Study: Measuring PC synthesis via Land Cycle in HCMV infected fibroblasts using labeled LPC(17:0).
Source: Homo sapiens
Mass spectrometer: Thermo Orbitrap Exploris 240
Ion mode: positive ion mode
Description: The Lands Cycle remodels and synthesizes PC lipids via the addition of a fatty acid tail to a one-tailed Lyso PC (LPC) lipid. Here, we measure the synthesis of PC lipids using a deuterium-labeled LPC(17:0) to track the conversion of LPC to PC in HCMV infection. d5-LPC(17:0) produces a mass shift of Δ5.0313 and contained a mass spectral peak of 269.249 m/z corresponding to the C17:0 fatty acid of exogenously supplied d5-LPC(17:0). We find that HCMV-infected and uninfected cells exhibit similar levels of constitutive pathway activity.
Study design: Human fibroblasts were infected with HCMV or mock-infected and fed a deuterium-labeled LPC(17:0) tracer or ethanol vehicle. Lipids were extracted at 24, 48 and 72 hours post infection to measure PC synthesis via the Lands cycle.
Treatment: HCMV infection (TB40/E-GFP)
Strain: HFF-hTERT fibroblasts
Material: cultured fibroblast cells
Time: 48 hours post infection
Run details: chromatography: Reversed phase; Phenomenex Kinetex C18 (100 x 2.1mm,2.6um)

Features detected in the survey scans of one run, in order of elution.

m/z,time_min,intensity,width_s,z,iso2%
374.3628,3.41,1.0e5,46,-,-
500.2772,3.61,7.0e4,51,-,-
371.1627,3.70,5.6e4,49,-,-
330.2144,3.92,1.2e5,23,-,-
331.3399,3.95,7.6e4,44,-,-
495.3274,3.96,5.1e4,30,-,-
330.3366,3.99,3.2e5,45,-,-
494.3241,4.00,1.6e5,34,-,-
329.2111,4.02,5.4e5,24,-,-
504.3530,4.02,5.7e4,9,-,-
403.2326,4.06,1.2e5,23,1,-
225.2213,4.11,5.1e4,21,-,-
570.2565,4.14,1.5e5,24,-,-
425.2146,4.14,1.2e5,24,-,-
273.2212,4.14,8.0e4,26,-,-
291.2318,4.14,8.0e4,25,-,-
286.3103,4.15,1.3e5,34,-,-
544.3397,4.20,4.3e5,21,-,-
568.3395,4.20,1.2e5,21,1,-
434.3840,4.21,6.4e4,24,-,-
524.2747,4.24,5.2e5,25,-,-
548.2747,4.24,2.7e5,23,1,-
527.2961,4.24,1.6e5,24,-,-
385.1784,4.24,5.4e4,24,-,-
546.2566,4.25,2.6e5,25,-,-
522.3188,4.25,8.8e4,21,-,-
362.2770,4.25,5.3e4,25,-,-
390.3578,4.26,4.0e5,21,1,-
385.2737,4.26,1.9e5,22,1,-
520.3397,4.26,9.4e4,21,1,-
482.3240,4.26,8.2e4,26,-,-
526.2927,4.28,5.1e5,25,-,-
525.2780,4.28,1.6e5,21,-,-
372.1594,4.28,8.2e4,12,-,-
390.1700,4.28,5.2e4,13,-,-
361.2737,4.29,2.0e5,24,-,-
545.3431,4.29,1.3e5,22,1,-
547.2600,4.29,7.3e4,24,-,-
834.2369,4.31,6.6e4,12,-,-
311.2944,4.31,5.2e4,16,-,-
466.2926,4.32,6.7e4,16,-,-
245.2263,4.32,5.1e4,15,-,-
311.1793,4.35,1.2e5,18,-,-
235.2057,4.36,5.2e4,9,-,-
508.3396,4.37,3.3e5,24,1,-
389.2686,4.37,6.4e4,16,1,-
644.4940,4.37,6.0e4,17,1,-
273.0909,4.39,3.2e5,16,1,-
572.3344,4.39,3.1e5,18,1,10
530.2876,4.40,2.6e5,16,-,-
554.2874,4.40,1.5e5,16,1,-
596.3344,4.40,7.4e4,17,1,-
688.5201,4.40,5.0e4,16,-,-
228.2321,4.42,2.6e5,21,-,-
552.2695,4.42,1.5e5,17,1,-
316.1776,4.42,1.2e5,16,-,-
600.4679,4.42,7.5e4,15,-,-
372.3279,4.42,6.9e4,15,-,-
570.3551,4.43,1.0e5,19,1,-
512.4155,4.43,6.2e4,14,-,-
528.3083,4.44,3.2e5,18,-,-
574.2514,4.44,1.0e5,17,-,-
572.2720,4.44,1.0e5,16,-,-
576.2694,4.44,9.0e4,15,-,-
400.3421,4.44,8.3e4,21,-,-
337.1562,4.44,5.2e4,13,-,-
387.2894,4.46,1.4e5,17,1,-
531.2909,4.46,8.3e4,17,-,-
315.1743,4.47,4.3e5,14,-,-
550.2902,4.47,1.8e5,17,-,-
298.3103,4.47,1.3e5,15,1,-
536.3345,4.47,6.9e4,12,-,-
548.3346,4.47,5.6e4,18,-,-
529.3116,4.48,1.2e5,18,-,-
896.4623,4.50,1.8e5,7,1,20
617.3843,4.50,5.9e4,7,-,-
468.3892,4.50,5.7e4,16,-,-
223.0636,4.50,5.1e4,28,-,-
556.4415,4.51,7.4e4,29,-,-
402.3942,4.52,6.3e5,12,-,-
285.2423,4.52,9.6e4,13,-,-
482.4050,4.52,9.3e4,44,-,-
504.3083,4.54,5.2e5,13,1,-
325.2348,4.55,1.5e5,12,1,-
547.3586,4.55,1.5e5,14,-,-
336.3260,4.55,9.2e4,12,-,-
527.2936,4.57,1.1e5,12,-,-
309.3263,4.57,5.1e4,12,-,-
594.3763,4.58,8.4e4,16,1,-
546.3552,4.59,4.3e5,14,-,-
446.4203,4.59,1.8e5,12,-,-
438.3788,4.59,1.7e5,16,-,-
253.0681,4.59,9.3e4,12,-,-
426.3578,4.59,7.7e4,13,-,-
402.3749,4.59,6.4e4,12,-,-
319.2842,4.59,6.0e4,10,-,-
213.0369,4.61,4.1e5,12,1,-
524.3345,4.61,3.3e5,12,1,-
363.2893,4.61,1.9e5,12,1,-
403.3975,4.61,1.7e5,12,-,-
608.3921,4.61,1.6e5,12,-,-
225.0368,4.61,1.5e5,13,-,-
648.4230,4.61,9.8e4,26,-,-
501.3710,4.61,9.2e4,11,-,-
598.3500,4.61,8.3e4,11,-,-
291.0813,4.61,7.2e4,12,-,-
549.2759,4.61,6.8e4,11,-,-
642.3421,4.61,6.7e4,30,-,-
341.3050,4.61,5.4e4,15,-,-
396.3320,4.61,5.2e4,14,-,-
388.3422,4.62,1.8e5,12,1,-
527.3866,4.62,1.5e5,20,1,-
518.3216,4.62,9.7e4,13,-,-
556.3031,4.62,8.7e4,13,-,-
394.3527,4.62,8.2e4,22,-,-
212.0291,4.62,5.6e4,12,-,-
480.3084,4.63,5.4e5,13,1,-
583.3239,4.63,1.1e5,10,1,-
623.3164,4.63,9.4e4,9,-,-
221.1172,4.63,7.1e4,130,-,-
377.3261,4.63,6.6e4,24,-,-
658.5096,4.63,5.5e4,30,-,-
339.2892,4.65,1.9e5,13,1,-
344.3158,4.65,1.4e5,19,-,-
333.2998,4.65,5.4e4,22,-,-
240.0604,4.65,5.3e4,12,-,-
295.2242,4.65,5.0e4,12,-,-
226.0447,4.66,1.1e5,10,-,-
303.2318,4.68,1.7e5,13,1,-
271.1061,4.68,1.2e5,6,-,-
443.2615,4.69,6.7e4,12,-,-
239.0525,4.69,5.4e4,11,-,-
237.2213,4.70,1.2e5,11,-,-
620.3917,4.70,9.4e4,12,1,-
530.2853,4.70,8.5e4,11,-,-
257.2263,4.70,5.7e4,16,-,-
552.3059,4.72,1.2e5,11,-,-
652.4182,4.72,5.4e4,10,-,-
272.0986,4.72,5.1e4,12,-,-
574.3501,4.73,1.8e5,12,1,-
508.3033,4.73,1.7e5,9,1,-
530.3239,4.73,1.7e5,12,1,-
250.0862,4.73,1.2e5,9,-,-
634.4074,4.73,1.2e5,16,-,-
532.3032,4.73,1.1e5,9,1,-
355.0698,4.73,1.0e5,16,-,-
352.3209,4.73,9.5e4,10,1,-
367.2843,4.73,8.9e4,10,-,-
232.0756,4.73,8.6e4,8,-,-
788.6083,4.73,7.7e4,6,-,-
389.3050,4.73,7.5e4,8,-,-
457.2772,4.73,7.2e4,12,1,-
363.1720,4.73,6.9e4,4,-,-
519.2610,4.73,5.8e4,23,-,-
358.3487,4.73,5.3e4,7,-,-
550.3502,4.74,4.9e5,12,1,-
414.3577,4.74,3.6e5,12,1,-
636.4231,4.74,1.2e5,27,-,-
572.3709,4.74,5.5e4,12,-,-
475.2970,4.77,1.5e5,16,-,-
497.2789,4.79,9.8e4,9,-,-
492.3237,4.79,9.0e4,12,-,-
462.4152,4.80,2.4e5,12,1,-
548.3709,4.80,1.1e5,13,1,-
325.1586,4.80,6.2e4,7,-,-
400.3785,4.81,8.8e4,10,-,-
702.3994,4.81,6.6e4,20,-,-
258.2701,4.81,6.6e4,29,-,-
280.2634,4.83,1.5e5,11,1,-
666.4336,4.83,1.4e5,9,1,-
506.3241,4.83,7.6e4,7,-,-
476.3005,4.83,5.4e4,17,-,-
355.2817,4.84,7.0e4,9,-,-
285.2212,4.84,6.9e4,14,-,-
698.4596,4.85,1.1e5,9,-,-
716.5513,4.85,1.0e5,7,1,-
536.3709,4.85,7.3e4,18,-,-
339.2505,4.85,5.1e4,11,-,-
468.3083,4.87,2.0e5,10,1,-
846.6496,4.87,8.3e4,7,1,-
512.2721,4.87,7.8e4,8,-,-
638.4024,4.87,6.6e4,7,-,-
438.2977,4.87,5.9e4,10,-,-
538.3503,4.87,5.8e4,13,-,-
651.4421,4.88,2.6e5,12,-,-
497.3756,4.88,1.3e5,12,-,-
662.4388,4.88,1.3e5,16,1,-
490.2903,4.88,1.3e5,9,1,-
278.2114,4.88,7.7e4,6,-,-
258.2700,4.88,7.4e4,7,-,-
454.3738,4.88,5.8e4,42,-,-
661.4915,4.88,5.2e4,12,-,-
277.2137,4.90,5.8e4,9,-,-
541.3829,4.90,5.8e4,7,-,-
672.5249,4.91,1.1e5,7,1,-
263.2368,4.91,5.5e4,21,-,-
650.4387,4.92,6.3e5,14,-,-
219.2107,4.92,1.2e5,9,-,-
605.3559,4.92,1.1e5,11,1,-
482.3605,4.92,1.0e5,11,-,-
